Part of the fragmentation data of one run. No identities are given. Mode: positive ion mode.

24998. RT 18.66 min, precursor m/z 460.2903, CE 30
| m/z | rel. int. |
|---|---|
| 88.1119 | 96 |
| 102.1273 | 38 |
| 119.0856 | 74 |
| 159.0651 | 100 |
| 383.3147 | 57 |

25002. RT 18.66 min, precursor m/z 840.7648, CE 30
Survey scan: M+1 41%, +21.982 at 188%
| m/z | rel. int. |
|---|---|
| 102.1275 | 100 |
| 109.9056 | 68 |
| 123.0049 | 59 |
| 250.2534 | 82 |

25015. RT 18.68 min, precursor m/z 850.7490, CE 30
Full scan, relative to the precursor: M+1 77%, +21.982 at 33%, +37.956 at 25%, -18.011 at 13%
| m/z | rel. int. |
|---|---|
| 95.0853 | 48 |
| 98.9161 | 47 |
| 109.1011 | 55 |
| 115.8978 | 51 |
| 123.9531 | 48 |
| 210.9175 | 55 |
| 535.4724 | 91 |
| 547.4699 | 100 |

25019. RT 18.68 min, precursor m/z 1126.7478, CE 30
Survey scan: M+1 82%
| m/z | rel. int. |
|---|---|
| 119.0851 | 100 |
| 173.8941 | 14 |
| 517.3547 | 24 |
| 548.0817 | 15 |
| 1004.4821 | 12 |

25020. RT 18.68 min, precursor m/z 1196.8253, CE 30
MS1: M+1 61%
| m/z | rel. int. |
|---|---|
| 194.0069 | 100 |
| 201.7177 | 85 |

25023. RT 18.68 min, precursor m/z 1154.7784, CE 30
| m/z | rel. int. |
|---|---|
| 133.0649 | 100 |
| 169.0181 | 80 |
| 363.1734 | 96 |
| 517.3525 | 96 |
| 622.4879 | 70 |
| 1043.8092 | 70 |

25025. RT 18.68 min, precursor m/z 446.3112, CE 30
| m/z | rel. int. |
|---|---|
| 59.0604 | 14 |
| 88.1119 | 100 |
| 102.1274 | 25 |
| 290.6804 | 13 |

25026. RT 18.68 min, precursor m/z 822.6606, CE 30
| m/z | rel. int. |
|---|---|
| 93.0706 | 65 |
| 114.8952 | 56 |
| 184.0743 | 100 |
| 280.7968 | 63 |
| 664.9417 | 64 |

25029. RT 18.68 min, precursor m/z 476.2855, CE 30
| m/z | rel. int. |
|---|---|
| 74.0964 | 63 |
| 86.0955 | 40 |
| 88.1119 | 100 |
| 102.1282 | 56 |
| 108.9060 | 45 |
| 149.0042 | 42 |
| 286.2995 | 47 |
| 448.9997 | 40 |

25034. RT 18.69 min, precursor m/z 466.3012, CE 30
| m/z | rel. int. |
|---|---|
| 51.1376 | 70 |
| 59.5556 | 65 |
| 59.5594 | 100 |
| 64.1201 | 79 |
| 81.4832 | 73 |
| 118.1715 | 81 |
| 225.8278 | 74 |
| 431.5105 | 85 |

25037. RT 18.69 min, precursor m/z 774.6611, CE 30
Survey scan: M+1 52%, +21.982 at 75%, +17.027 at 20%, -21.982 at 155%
| m/z | rel. int. |
|---|---|
| 144.9262 | 26 |
| 184.0743 | 100 |
| 193.8462 | 28 |
| 216.2304 | 29 |
| 478.8314 | 33 |

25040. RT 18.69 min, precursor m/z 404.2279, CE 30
| m/z | rel. int. |
|---|---|
| 74.0963 | 15 |
| 88.1119 | 100 |
| 91.0242 | 13 |
| 145.9605 | 13 |

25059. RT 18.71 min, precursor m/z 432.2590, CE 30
| m/z | rel. int. |
|---|---|
| 88.1118 | 100 |
| 159.0658 | 19 |
| 387.5882 | 16 |
| 430.0009 | 16 |

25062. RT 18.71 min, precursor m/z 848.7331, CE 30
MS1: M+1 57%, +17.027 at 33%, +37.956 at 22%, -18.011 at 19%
| m/z | rel. int. |
|---|---|
| 95.0852 | 67 |
| 109.1010 | 54 |
| 184.0738 | 100 |
| 233.0192 | 38 |
| 326.8057 | 40 |
| 364.8783 | 42 |
| 381.4272 | 48 |
| 545.4548 | 50 |
| 570.6530 | 42 |
| 578.5598 | 45 |
| 587.5014 | 75 |

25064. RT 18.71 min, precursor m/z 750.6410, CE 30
| m/z | rel. int. |
|---|---|
| 88.1119 | 100 |
| 215.0178 | 4 |
| 286.3341 | 3 |
| 317.7964 | 3 |

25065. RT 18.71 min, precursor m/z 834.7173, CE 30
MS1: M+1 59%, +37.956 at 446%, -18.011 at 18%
| m/z | rel. int. |
|---|---|
| 95.0856 | 39 |
| 184.0747 | 100 |
| 575.5038 | 95 |
| 663.5063 | 36 |
| 740.5292 | 41 |

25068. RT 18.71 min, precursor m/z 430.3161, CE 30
| m/z | rel. int. |
|---|---|
| 88.1120 | 100 |
| 100.5926 | 20 |
| 102.1279 | 34 |
| 104.6987 | 20 |
| 163.2391 | 18 |
| 183.8205 | 19 |

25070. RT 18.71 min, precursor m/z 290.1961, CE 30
| m/z | rel. int. |
|---|---|
| 101.0596 | 67 |
| 169.0865 | 100 |
| 265.8286 | 58 |

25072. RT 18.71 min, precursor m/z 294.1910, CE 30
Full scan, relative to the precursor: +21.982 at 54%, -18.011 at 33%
| m/z | rel. int. |
|---|---|
| 63.7192 | 80 |
| 64.2013 | 80 |
| 87.0989 | 82 |
| 118.6659 | 89 |
| 131.8621 | 85 |
| 156.5825 | 88 |
| 156.6005 | 100 |

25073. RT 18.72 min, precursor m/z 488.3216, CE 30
| m/z | rel. int. |
|---|---|
| 88.1120 | 100 |
| 102.1278 | 27 |
| 102.6256 | 25 |
| 112.3554 | 24 |
| 126.3040 | 25 |
| 229.4155 | 20 |
| 406.8560 | 29 |

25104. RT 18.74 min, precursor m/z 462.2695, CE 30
| m/z | rel. int. |
|---|---|
| 88.1116 | 100 |
| 102.1280 | 57 |
| 205.9864 | 22 |
| 390.1105 | 23 |

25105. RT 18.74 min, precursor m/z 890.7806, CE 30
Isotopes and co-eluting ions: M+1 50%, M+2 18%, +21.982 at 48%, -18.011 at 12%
| m/z | rel. int. |
|---|---|
| 184.0734 | 100 |
| 307.4004 | 21 |
| 548.2596 | 22 |

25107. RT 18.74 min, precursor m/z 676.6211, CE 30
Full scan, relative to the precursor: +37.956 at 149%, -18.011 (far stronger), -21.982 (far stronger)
| m/z | rel. int. |
|---|---|
| 72.7475 | 40 |
| 79.5724 | 35 |
| 109.7857 | 34 |
| 114.5193 | 34 |
| 676.6284 | 100 |

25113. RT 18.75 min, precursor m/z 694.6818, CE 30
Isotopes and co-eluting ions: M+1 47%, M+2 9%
| m/z | rel. int. |
|---|---|
| 110.2350 | 34 |
| 151.9412 | 31 |
| 250.2533 | 33 |
| 261.5870 | 36 |
| 409.3318 | 100 |

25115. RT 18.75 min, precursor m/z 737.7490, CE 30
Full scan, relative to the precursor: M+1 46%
| m/z | rel. int. |
|---|---|
| 102.1275 | 100 |

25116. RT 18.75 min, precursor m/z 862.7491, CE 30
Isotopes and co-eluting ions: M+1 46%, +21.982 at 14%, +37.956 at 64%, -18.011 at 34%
| m/z | rel. int. |
|---|---|
| 130.1268 | 26 |
| 150.1899 | 26 |
| 184.0734 | 100 |
| 296.8398 | 27 |
| 339.6548 | 29 |
| 549.4868 | 38 |
| 559.4783 | 46 |
| 561.4815 | 36 |
| 585.4865 | 30 |
| 587.5026 | 40 |
| 722.5031 | 24 |

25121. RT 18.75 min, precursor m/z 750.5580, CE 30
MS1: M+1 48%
| m/z | rel. int. |
|---|---|
| 88.1120 | 100 |

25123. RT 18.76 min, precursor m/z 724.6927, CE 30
| m/z | rel. int. |
|---|---|
| 88.1119 | 100 |
| 89.1153 | 8 |
| 250.2537 | 4 |

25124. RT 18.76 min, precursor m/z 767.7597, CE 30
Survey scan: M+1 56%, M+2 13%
| m/z | rel. int. |
|---|---|
| 102.1275 | 100 |
| 132.1384 | 14 |
| 168.0658 | 25 |
| 169.0686 | 9 |

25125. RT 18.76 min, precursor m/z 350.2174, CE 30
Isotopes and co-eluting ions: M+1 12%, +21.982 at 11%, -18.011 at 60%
| m/z | rel. int. |
|---|---|
| 62.0425 | 100 |

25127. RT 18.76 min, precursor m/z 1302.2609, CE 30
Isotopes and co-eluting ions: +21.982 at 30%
| m/z | rel. int. |
|---|---|
| 135.1203 | 11 |
| 142.1557 | 8 |
| 153.1536 | 10 |
| 250.2232 | 15 |
| 250.2534 | 100 |
| 251.2550 | 16 |
| 258.8712 | 9 |
| 340.1034 | 9 |
| 618.6146 | 12 |
| 1249.3159 | 12 |

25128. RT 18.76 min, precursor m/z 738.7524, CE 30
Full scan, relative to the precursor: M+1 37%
| m/z | rel. int. |
|---|---|
| 102.1275 | 100 |
| 103.1310 | 10 |
| 126.0300 | 6 |
| 276.9490 | 6 |
| 289.3154 | 5 |
| 301.2132 | 5 |
| 337.3344 | 5 |
| 413.9630 | 6 |
| 602.7253 | 5 |
| 607.4601 | 5 |

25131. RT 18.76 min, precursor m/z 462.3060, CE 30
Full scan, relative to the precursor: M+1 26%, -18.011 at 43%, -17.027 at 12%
| m/z | rel. int. |
|---|---|
| 88.1120 | 100 |
| 102.1274 | 39 |
| 230.0851 | 18 |

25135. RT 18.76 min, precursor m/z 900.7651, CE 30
| m/z | rel. int. |
|---|---|
| 103.8554 | 92 |
| 164.6576 | 97 |
| 188.0416 | 100 |
| 578.0393 | 92 |

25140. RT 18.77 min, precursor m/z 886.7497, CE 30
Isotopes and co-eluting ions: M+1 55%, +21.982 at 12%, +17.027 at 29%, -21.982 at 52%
| m/z | rel. int. |
|---|---|
| 95.8776 | 100 |
| 121.1010 | 92 |
| 185.1348 | 99 |
| 585.7615 | 94 |
| 601.5968 | 97 |
| 616.9520 | 82 |
| 882.3506 | 91 |

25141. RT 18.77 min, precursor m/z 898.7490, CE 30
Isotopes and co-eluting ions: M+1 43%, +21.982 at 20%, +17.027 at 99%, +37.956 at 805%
| m/z | rel. int. |
|---|---|
| 149.0959 | 31 |
| 184.0731 | 100 |
| 313.1496 | 34 |
| 659.9761 | 33 |

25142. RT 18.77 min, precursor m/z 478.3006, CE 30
| m/z | rel. int. |
|---|---|
| 88.1119 | 100 |

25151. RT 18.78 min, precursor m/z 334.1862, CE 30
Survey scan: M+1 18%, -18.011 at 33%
| m/z | rel. int. |
|---|---|
| 60.9844 | 66 |
| 99.0442 | 67 |
| 113.0597 | 100 |
| 116.1235 | 57 |
| 160.0468 | 54 |
| 297.7150 | 63 |

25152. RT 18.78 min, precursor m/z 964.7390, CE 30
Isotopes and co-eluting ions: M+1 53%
| m/z | rel. int. |
|---|---|
| 154.9091 | 80 |
| 204.8496 | 73 |
| 394.7167 | 100 |
| 618.8323 | 74 |
| 813.4650 | 84 |

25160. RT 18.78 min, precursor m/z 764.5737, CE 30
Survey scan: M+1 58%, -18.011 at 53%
| m/z | rel. int. |
|---|---|
| 102.1275 | 100 |
| 131.9892 | 5 |
| 390.4754 | 7 |
| 390.9147 | 7 |
| 461.3498 | 7 |
| 595.7212 | 6 |

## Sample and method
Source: Caenorhabditis elegans
MS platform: Thermo Orbitrap ID-X Tribrid
Material: whole worms (day 1 adults)
Method: positive mode lipidomics, C18
Genotype: wild type
Time: day 1 adult
Medium: NGM plates with OP50, 51 mM NaCl
Sample: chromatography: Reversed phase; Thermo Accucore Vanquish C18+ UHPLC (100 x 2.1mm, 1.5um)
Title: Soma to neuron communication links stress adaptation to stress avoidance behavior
